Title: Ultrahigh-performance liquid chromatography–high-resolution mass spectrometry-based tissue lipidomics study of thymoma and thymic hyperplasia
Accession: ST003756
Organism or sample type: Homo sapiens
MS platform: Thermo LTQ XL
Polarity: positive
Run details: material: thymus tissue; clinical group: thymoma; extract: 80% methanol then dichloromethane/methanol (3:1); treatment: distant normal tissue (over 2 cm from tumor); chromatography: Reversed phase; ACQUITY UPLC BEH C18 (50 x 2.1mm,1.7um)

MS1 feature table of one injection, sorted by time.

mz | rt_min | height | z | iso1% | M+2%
912.764 | 15.34 | 1.1e4 | - | - | -
764.675 | 15.34 | 1.0e4 | 1 | 54 | -
338.328 | 15.34 | 7.5e3 | - | - | -
910.717 | 15.34 | 6.0e3 | - | - | -
136.061 | 15.34 | 4.6e3 | - | - | -
961.826 | 15.34 | 4.1e3 | - | - | -
635.640 | 15.34 | 3.7e3 | - | - | -
161.108 | 15.34 | 3.5e3 | - | - | -
809.706 | 15.34 | 3.2e3 | - | - | -
625.632 | 15.34 | 3.2e3 | - | - | -
296.186 | 15.34 | 3.1e3 | - | - | -
934.807 | 15.36 | 1.2e4 | - | - | -
886.748 | 15.36 | 9.3e3 | 1 | 63 | -
907.778 | 15.36 | 8.9e3 | - | - | -
836.732 | 15.36 | 6.4e3 | - | - | -
791.695 | 15.36 | 4.7e3 | - | - | -
124.039 | 15.36 | 4.0e3 | - | - | -
339.334 | 15.36 | 3.5e3 | - | - | -
936.729 | 15.36 | 3.4e3 | - | - | -
909.793 | 15.36 | 3.2e3 | - | - | -
883.681 | 15.36 | 2.9e3 | - | - | -
632.631 | 15.37 | 1.0e4 | 1 | 31 | -
295.004 | 15.37 | 4.5e3 | - | - | -
892.779 | 15.37 | 3.7e3 | - | - | -
284.331 | 15.37 | 3.1e3 | - | - | -
939.762 | 15.37 | 2.9e3 | - | - | -
198.103 | 15.39 | 1.2e4 | - | - | -
672.626 | 15.39 | 9.9e3 | 1 | 35 | -
980.277 | 15.39 | 9.1e3 | 1 | 79 | 62
695.702 | 15.39 | 8.8e3 | 1 | 52 | -
121.120 | 15.39 | 6.8e3 | - | - | -
385.341 | 15.39 | 5.4e3 | - | - | -
622.648 | 15.39 | 3.4e3 | - | - | -
163.133 | 15.39 | 3.0e3 | - | - | -
835.721 | 15.39 | 2.8e3 | - | - | -
762.659 | 15.40 | 1.7e4 | 1 | 60 | -
790.690 | 15.40 | 8.0e3 | - | - | -
386.360 | 15.40 | 3.7e3 | - | - | -
767.616 | 15.40 | 3.2e3 | - | - | -
201.009 | 15.40 | 2.7e3 | - | - | -
788.675 | 15.42 | 2.3e4 | 1 | 40 | -
768.671 | 15.42 | 4.6e3 | - | - | -
384.391 | 15.42 | 2.9e3 | - | - | -
888.764 | 15.44 | 3.9e4 | 1 | 63 | -
893.719 | 15.44 | 1.1e4 | - | - | -
919.735 | 15.44 | 8.0e3 | 1 | 82 | -
878.743 | 15.44 | 6.4e3 | - | - | -
301.141 | 15.44 | 4.3e3 | - | - | -
935.710 | 15.44 | 3.7e3 | - | - | -
790.556 | 15.44 | 3.6e3 | - | - | -
782.686 | 15.44 | 3.3e3 | - | - | -
1144.343 | 15.44 | 2.9e3 | - | - | -
315.572 | 15.44 | 2.7e3 | - | - | -
914.780 | 15.45 | 3.2e4 | 1 | 71 | -
906.775 | 15.45 | 1.6e4 | - | - | -
942.811 | 15.45 | 1.5e4 | - | - | -
429.372 | 15.45 | 7.3e3 | - | - | -
895.749 | 15.45 | 7.0e3 | - | - | -
830.666 | 15.45 | 6.2e3 | - | - | -
867.703 | 15.45 | 5.8e3 | 1 | 62 | -
838.749 | 15.45 | 4.3e3 | - | - | -
935.727 | 15.45 | 3.8e3 | - | - | -
910.696 | 15.45 | 3.8e3 | - | - | -
783.587 | 15.45 | 2.8e3 | - | - | -
384.339 | 15.47 | 2.0e4 | - | - | -
144.065 | 15.47 | 3.8e3 | - | - | -
384.934 | 15.47 | 3.7e3 | - | - | -
426.321 | 15.47 | 3.1e3 | - | - | -
458.403 | 15.47 | 3.1e3 | - | - | -
283.019 | 15.47 | 2.9e3 | - | - | -
720.553 | 15.47 | 2.7e3 | - | - | -
814.690 | 15.49 | 1.6e4 | - | - | -
931.777 | 15.49 | 1.0e4 | - | - | -
842.722 | 15.49 | 5.6e3 | - | - | -
132.065 | 15.49 | 3.8e3 | - | - | -
186.149 | 15.49 | 3.4e3 | - | - | -
862.748 | 15.50 | 2.2e4 | 1 | 45 | -
724.644 | 15.50 | 5.0e3 | - | - | -
620.529 | 15.50 | 3.6e3 | - | - | -
362.326 | 15.50 | 3.0e3 | - | - | -
932.790 | 15.52 | 2.0e4 | - | - | -
843.730 | 15.52 | 6.8e3 | - | - | -
864.707 | 15.52 | 4.7e3 | 1 | 81 | -
699.594 | 15.52 | 4.5e3 | - | - | -
111.055 | 15.52 | 4.4e3 | - | - | -
909.694 | 15.52 | 4.3e3 | - | - | -
296.186 | 15.52 | 3.1e3 | - | - | -
268.076 | 15.54 | 1.2e4 | - | - | -
273.254 | 15.54 | 9.1e3 | - | - | -
384.364 | 15.54 | 8.1e3 | 1 | 27 | -
384.379 | 15.54 | 5.5e3 | - | - | -
959.809 | 15.54 | 5.5e3 | - | - | -
750.659 | 15.54 | 5.3e3 | 1 | 59 | -
387.357 | 15.54 | 4.3e3 | - | - | -
961.823 | 15.54 | 4.0e3 | - | - | -
866.780 | 15.54 | 3.9e3 | - | - | -
272.223 | 15.54 | 3.0e3 | - | - | -
147.055 | 15.54 | 2.7e3 | - | - | -
943.814 | 15.55 | 9.5e3 | - | - | -
894.722 | 15.55 | 6.6e3 | - | - | -
195.123 | 15.55 | 6.3e3 | - | - | -
138.091 | 15.55 | 5.2e3 | - | - | -
229.199 | 15.55 | 3.7e3 | - | - | -
193.974 | 15.55 | 3.6e3 | - | - | -
925.687 | 15.55 | 3.3e3 | - | - | -
869.729 | 15.55 | 3.3e3 | - | - | -
230.124 | 15.55 | 3.3e3 | - | - | -
870.721 | 15.55 | 3.2e3 | - | - | -
139.058 | 15.57 | 4.8e3 | - | - | -
935.736 | 15.57 | 3.0e3 | - | - | -
355.369 | 15.57 | 2.9e3 | - | - | -
189.097 | 15.59 | 2.3e4 | - | - | -
434.323 | 15.59 | 9.1e3 | - | - | -
174.128 | 15.59 | 5.2e3 | - | - | -
429.436 | 15.59 | 3.8e3 | - | - | -
406.339 | 15.59 | 3.4e3 | - | - | -
424.301 | 15.59 | 3.3e3 | - | - | -
850.748 | 15.59 | 3.3e3 | - | - | -
645.092 | 15.59 | 3.2e3 | 3 | 94 | -
671.636 | 15.59 | 2.7e3 | - | - | -
664.658 | 15.60 | 5.2e3 | 1 | 41 | -
228.990 | 15.60 | 4.4e3 | - | - | -
174.055 | 15.60 | 3.5e3 | - | - | -
256.176 | 15.60 | 3.4e3 | - | - | -
933.793 | 15.62 | 1.3e4 | - | - | -
840.718 | 15.62 | 3.9e3 | - | - | -
199.980 | 15.62 | 3.5e3 | - | - | -
429.431 | 15.62 | 3.4e3 | - | - | -
194.118 | 15.62 | 3.0e3 | - | - | -
145.017 | 15.62 | 2.9e3 | - | - | -
265.144 | 15.63 | 4.8e3 | - | - | -
158.964 | 15.63 | 4.0e3 | - | - | -
921.310 | 15.65 | 1.8e4 | 1 | 73 | -
429.516 | 15.65 | 5.2e3 | - | - | -
966.408 | 15.65 | 4.7e3 | - | - | -
916.738 | 15.65 | 4.2e3 | - | - | -
881.760 | 15.65 | 4.0e3 | - | - | -
163.133 | 15.65 | 3.5e3 | - | - | -
114.055 | 15.65 | 3.1e3 | - | - | -
180.081 | 15.65 | 2.9e3 | - | - | -
178.159 | 15.65 | 2.7e3 | - | - | -
942.754 | 15.67 | 1.0e4 | 1 | 53 | -
897.751 | 15.67 | 6.8e3 | - | - | -
116.107 | 15.67 | 6.1e3 | - | - | -
284.295 | 15.67 | 3.4e3 | - | - | -
970.787 | 15.67 | 3.2e3 | - | - | -
324.217 | 15.68 | 8.8e3 | - | - | -
199.973 | 15.68 | 7.2e3 | - | - | -
920.815 | 15.68 | 6.3e3 | - | - | -
1054.295 | 15.68 | 6.1e3 | 1 | 85 | 66
429.386 | 15.68 | 5.2e3 | - | - | -
123.091 | 15.68 | 4.8e3 | - | - | -
992.769 | 15.68 | 4.7e3 | 1 | 66 | -
675.675 | 15.68 | 4.2e3 | - | - | -
776.675 | 15.68 | 3.5e3 | - | - | -
712.644 | 15.70 | 2.4e4 | 1 | 48 | -
923.309 | 15.70 | 8.2e3 | 1 | 40 | -
132.065 | 15.70 | 3.7e3 | - | - | -
630.752 | 15.70 | 3.6e3 | - | - | -
161.107 | 15.70 | 3.3e3 | - | - | -
362.326 | 15.70 | 2.9e3 | - | - | -
573.444 | 15.70 | 2.9e3 | - | - | -
767.695 | 15.72 | 1.3e4 | - | - | -
429.396 | 15.72 | 1.2e4 | - | - | -
906.789 | 15.72 | 6.5e3 | - | - | -
384.381 | 15.72 | 6.5e3 | - | - | -
384.318 | 15.72 | 6.4e3 | - | - | -
960.821 | 15.72 | 5.8e3 | - | - | -
759.588 | 15.72 | 3.6e3 | - | - | -
1046.795 | 15.72 | 3.5e3 | - | - | -
113.071 | 15.72 | 2.9e3 | - | - | -
115.123 | 15.73 | 1.1e4 | - | - | -
908.792 | 15.73 | 7.0e3 | - | - | -
770.634 | 15.73 | 4.8e3 | - | - | -
384.385 | 15.73 | 4.3e3 | - | - | -
871.735 | 15.73 | 4.2e3 | - | - | -
769.693 | 15.73 | 3.4e3 | - | - | -
710.517 | 15.73 | 2.8e3 | - | - | -
199.974 | 15.75 | 9.2e3 | - | - | -
923.768 | 15.75 | 5.4e3 | 1 | 68 | -
471.415 | 15.75 | 5.2e3 | - | - | -
213.005 | 15.75 | 4.8e3 | - | - | -
912.713 | 15.75 | 4.6e3 | 1 | 83 | -
743.615 | 15.75 | 4.5e3 | - | - | -
1057.296 | 15.75 | 3.9e3 | - | - | -
636.664 | 15.75 | 3.1e3 | - | - | -
1152.971 | 15.75 | 3.1e3 | - | - | -
384.335 | 15.77 | 2.4e4 | 1 | 27 | -
920.310 | 15.77 | 2.0e4 | - | - | -
384.364 | 15.77 | 1.4e4 | - | - | -
338.333 | 15.77 | 1.0e4 | - | - | -
811.619 | 15.77 | 8.7e3 | 1 | 61 | -
785.603 | 15.77 | 6.9e3 | 1 | 73 | -
453.388 | 15.77 | 5.2e3 | - | - | -
280.264 | 15.77 | 4.6e3 | - | - | -
359.011 | 15.77 | 4.5e3 | - | - | -
384.307 | 15.77 | 3.9e3 | - | - | -
917.799 | 15.78 | 2.8e4 | - | - | -
944.826 | 15.78 | 1.5e4 | 1 | 65 | -
769.629 | 15.78 | 9.9e3 | - | - | -
795.645 | 15.78 | 9.5e3 | 1 | 63 | -
921.752 | 15.78 | 8.4e3 | - | - | -
870.722 | 15.78 | 3.9e3 | - | - | -
178.037 | 15.78 | 3.8e3 | - | - | -
909.794 | 15.78 | 3.2e3 | - | - | -
837.635 | 15.80 | 1.6e4 | 1 | 41 | -
429.416 | 15.80 | 1.5e4 | - | - | -
821.661 | 15.80 | 1.2e4 | 1 | 61 | -
896.737 | 15.80 | 1.0e4 | - | - | -
429.372 | 15.80 | 6.2e3 | - | - | -
135.003 | 15.80 | 4.4e3 | - | - | -
936.821 | 15.80 | 4.1e3 | - | - | -
820.726 | 15.80 | 4.0e3 | - | - | -
429.431 | 15.80 | 3.9e3 | - | - | -
718.815 | 15.80 | 3.5e3 | - | - | -
792.692 | 15.81 | 7.0e3 | - | - | -
272.938 | 15.81 | 3.7e3 | - | - | -
714.651 | 15.81 | 3.2e3 | - | - | -
296.259 | 15.81 | 3.2e3 | - | - | -
822.679 | 15.81 | 3.0e3 | - | - | -
129.102 | 15.81 | 3.0e3 | - | - | -
678.676 | 15.81 | 2.9e3 | - | - | -
318.944 | 15.81 | 2.7e3 | - | - | -
922.753 | 15.83 | 5.9e3 | - | - | -
386.360 | 15.83 | 3.6e3 | - | - | -
847.691 | 15.83 | 2.8e3 | - | - | -
864.764 | 15.85 | 2.8e4 | - | - | -
866.722 | 15.85 | 1.6e4 | 1 | 66 | -
895.734 | 15.85 | 1.6e4 | - | - | -
937.723 | 15.85 | 4.1e3 | - | - | -
384.297 | 15.85 | 3.6e3 | - | - | -
387.357 | 15.85 | 3.5e3 | - | - | -
389.396 | 15.85 | 3.4e3 | - | - | -
863.652 | 15.86 | 7.4e3 | 1 | 70 | -
920.752 | 15.86 | 6.7e3 | - | - | -
141.113 | 15.86 | 6.7e3 | - | - | -
486.470 | 15.86 | 6.5e3 | - | - | -
172.153 | 15.86 | 6.0e3 | - | - | -
338.321 | 15.86 | 5.2e3 | - | - | -
404.313 | 15.86 | 4.3e3 | - | - | -
429.381 | 15.86 | 3.8e3 | - | - | -
962.838 | 15.86 | 3.6e3 | - | - | -
384.390 | 15.86 | 3.3e3 | - | - | -
871.757 | 15.88 | 1.6e4 | - | - | -
847.677 | 15.88 | 1.1e4 | 1 | 63 | -
911.709 | 15.88 | 7.9e3 | - | - | -
840.706 | 15.88 | 7.6e3 | 1 | 72 | -
471.451 | 15.88 | 6.0e3 | - | - | -
871.676 | 15.88 | 2.9e3 | - | - | -
198.025 | 15.88 | 2.8e3 | - | - | -
892.738 | 15.90 | 3.4e4 | 1 | 74 | -
897.693 | 15.90 | 5.0e3 | - | - | -
913.666 | 15.90 | 4.6e3 | 1 | 86 | -
151.097 | 15.90 | 3.4e3 | - | - | -
312.362 | 15.90 | 3.0e3 | - | - | -
938.728 | 15.90 | 3.0e3 | - | - | -
204.123 | 15.90 | 2.9e3 | - | - | -
919.756 | 15.91 | 2.7e4 | - | - | -
865.767 | 15.91 | 1.7e4 | - | - | -
873.693 | 15.91 | 1.3e4 | - | - | -
752.675 | 15.91 | 1.2e4 | - | - | -
890.670 | 15.91 | 8.1e3 | - | - | -
923.710 | 15.91 | 6.0e3 | 1 | 66 | -
894.800 | 15.91 | 5.8e3 | - | - | -
330.264 | 15.91 | 4.4e3 | - | - | -
384.309 | 15.91 | 3.9e3 | - | - | -
940.685 | 15.91 | 3.8e3 | - | - | -
424.302 | 15.91 | 3.3e3 | - | - | -
185.173 | 15.91 | 2.9e3 | - | - | -
429.396 | 15.93 | 1.2e4 | - | - | -
885.672 | 15.93 | 8.1e3 | 1 | 71 | -
429.495 | 15.93 | 5.9e3 | - | - | -
726.661 | 15.93 | 5.1e3 | 1 | 47 | -
908.748 | 15.95 | 3.3e4 | 1 | 70 | 25
915.682 | 15.95 | 3.0e4 | 1 | 57 | -
899.708 | 15.95 | 2.9e4 | 1 | 58 | 17
972.800 | 15.95 | 2.3e4 | 1 | 78 | -
198.104 | 15.95 | 1.3e4 | - | - | -
776.748 | 15.95 | 5.1e3 | - | - | -
131.118 | 15.95 | 3.4e3 | - | - | -
114.066 | 15.96 | 2.4e4 | - | - | -
778.691 | 15.96 | 1.8e4 | - | - | -
949.725 | 15.96 | 1.2e4 | 1 | 72 | -
384.325 | 15.96 | 9.6e3 | - | - | -
385.341 | 15.96 | 8.1e3 | - | - | -
939.684 | 15.96 | 7.3e3 | - | - | -
753.678 | 15.96 | 6.8e3 | - | - | -
901.645 | 15.96 | 5.4e3 | 1 | 68 | -
618.471 | 15.96 | 4.1e3 | - | - | -
256.264 | 15.96 | 2.8e3 | - | - | -
965.698 | 15.98 | 1.3e4 | 1 | 68 | -
1130.312 | 15.98 | 9.1e3 | 1 | 66 | 39
889.667 | 15.98 | 9.1e3 | - | - | -
384.378 | 15.98 | 5.3e3 | - | - | -
995.786 | 15.98 | 4.9e3 | - | - | -
186.149 | 15.98 | 4.4e3 | - | - | -
854.726 | 15.98 | 3.4e3 | - | - | -
936.775 | 15.98 | 3.1e3 | - | - | -
286.238 | 15.98 | 3.1e3 | - | - | -
852.766 | 15.98 | 2.9e3 | - | - | -
241.590 | 15.98 | 2.8e3 | - | - | -
995.329 | 15.99 | 2.5e4 | 1 | 76 | -
994.329 | 15.99 | 2.4e4 | - | - | -
429.368 | 15.99 | 9.7e3 | 1 | 36 | -
802.763 | 15.99 | 9.2e3 | 1 | 69 | -
119.089 | 15.99 | 5.4e3 | - | - | -
385.363 | 15.99 | 5.4e3 | - | - | -
994.785 | 15.99 | 4.4e3 | - | - | -
197.027 | 15.99 | 4.2e3 | - | - | -
444.423 | 15.99 | 4.1e3 | - | - | -
124.039 | 15.99 | 3.9e3 | - | - | -
847.820 | 15.99 | 3.3e3 | - | - | -
675.675 | 15.99 | 3.2e3 | - | - | -
384.331 | 16.01 | 1.7e4 | - | - | -
870.738 | 16.01 | 1.2e4 | - | - | -
830.722 | 16.01 | 9.7e3 | 1 | 52 | -
429.436 | 16.01 | 3.9e3 | - | - | -
312.017 | 16.01 | 3.5e3 | - | - | -
779.693 | 16.03 | 7.6e3 | - | - | -
176.107 | 16.03 | 6.7e3 | - | - | -
874.695 | 16.03 | 6.3e3 | - | - | -
968.768 | 16.03 | 5.2e3 | 1 | 66 | -
505.435 | 16.03 | 3.1e3 | - | - | -
997.327 | 16.04 | 1.1e4 | 1 | 50 | -
384.375 | 16.04 | 7.9e3 | - | - | -
1128.314 | 16.04 | 7.8e3 | - | - | -
864.696 | 16.04 | 4.5e3 | - | - | -
117.102 | 16.04 | 4.3e3 | - | - | -
339.338 | 16.04 | 4.3e3 | - | - | -
128.070 | 16.04 | 4.1e3 | - | - | -
645.092 | 16.04 | 3.7e3 | - | - | -
187.047 | 16.04 | 3.0e3 | - | - | -
804.706 | 16.06 | 1.2e4 | - | - | -
856.738 | 16.06 | 1.2e4 | 1 | 42 | -
121.120 | 16.06 | 1.0e4 | - | - | -
1129.314 | 16.06 | 9.1e3 | - | - | -
102.131 | 16.06 | 3.7e3 | - | - | -
948.862 | 16.06 | 3.6e3 | - | - | -
480.416 | 16.06 | 3.4e3 | - | - | -
771.646 | 16.08 | 1.2e4 | 1 | 45 | -
769.709 | 16.08 | 5.5e3 | - | - | -
141.114 | 16.08 | 5.1e3 | - | - | -
796.728 | 16.08 | 4.3e3 | - | - | -
384.324 | 16.09 | 8.2e3 | - | - | -
787.619 | 16.09 | 7.9e3 | - | - | -
429.395 | 16.09 | 5.7e3 | - | - | -
1182.005 | 16.09 | 5.5e3 | - | - | -
386.360 | 16.09 | 4.3e3 | - | - | -
780.635 | 16.09 | 3.0e3 | - | - | -
797.662 | 16.11 | 2.8e4 | 1 | 46 | -
813.636 | 16.11 | 1.7e4 | 1 | 56 | -
1181.003 | 16.11 | 4.2e3 | - | - | -
976.817 | 16.11 | 3.1e3 | - | - | -
839.652 | 16.12 | 2.8e4 | 1 | 75 | -
947.844 | 16.12 | 7.8e3 | - | - | -
194.060 | 16.12 | 5.4e3 | - | - | -
1185.035 | 16.12 | 5.1e3 | - | - | -
923.762 | 16.12 | 3.7e3 | - | - | -
970.785 | 16.14 | 8.1e3 | - | - | -
805.710 | 16.14 | 6.1e3 | - | - | -
224.957 | 16.14 | 4.0e3 | - | - | -
318.943 | 16.14 | 3.4e3 | - | - | -
450.318 | 16.14 | 2.9e3 | - | - | -
384.356 | 16.16 | 3.3e4 | 1 | 19 | -
429.395 | 16.16 | 1.0e4 | - | - | -
996.799 | 16.16 | 6.1e3 | 1 | 53 | -
334.112 | 16.16 | 5.0e3 | - | - | -
178.037 | 16.16 | 4.3e3 | - | - | -
845.703 | 16.16 | 4.3e3 | - | - | -
352.321 | 16.16 | 3.8e3 | - | - | -
102.131 | 16.16 | 3.4e3 | - | - | -
191.086 | 16.16 | 3.2e3 | - | - | -
920.826 | 16.17 | 2.1e4 | - | - | -
846.772 | 16.17 | 1.2e4 | - | - | -
385.342 | 16.17 | 7.6e3 | - | - | -
211.188 | 16.17 | 3.3e3 | - | - | -
893.691 | 16.19 | 1.2e4 | - | - | -
870.708 | 16.19 | 6.6e3 | - | - | -
429.377 | 16.19 | 6.0e3 | - | - | -
913.725 | 16.19 | 6.0e3 | - | - | -
841.660 | 16.19 | 5.8e3 | - | - | -
123.091 | 16.19 | 5.0e3 | - | - | -
682.487 | 16.19 | 3.9e3 | - | - | -
132.065 | 16.19 | 3.8e3 | - | - | -
616.078 | 16.19 | 3.3e3 | - | - | -
896.737 | 16.20 | 2.4e4 | 1 | 51 | 34
870.800 | 16.20 | 1.8e4 | 1 | 65 | -
896.727 | 16.20 | 1.7e4 | 1 | 44 | -
870.723 | 16.20 | 1.4e4 | 1 | 61 | -
866.780 | 16.20 | 1.2e4 | 1 | 50 | -
882.750 | 16.20 | 1.1e4 | 1 | 70 | -
896.868 | 16.20 | 9.3e3 | - | - | -
844.700 | 16.20 | 9.1e3 | - | - | -
871.716 | 16.20 | 7.7e3 | - | - | -
720.555 | 16.20 | 5.2e3 | - | - | -
948.845 | 16.20 | 3.4e3 | - | - | -
133.105 | 16.20 | 3.3e3 | - | - | -
921.829 | 16.22 | 1.2e4 | - | - | -
971.789 | 16.22 | 5.8e3 | - | - | -
897.712 | 16.22 | 5.7e3 | - | - | -
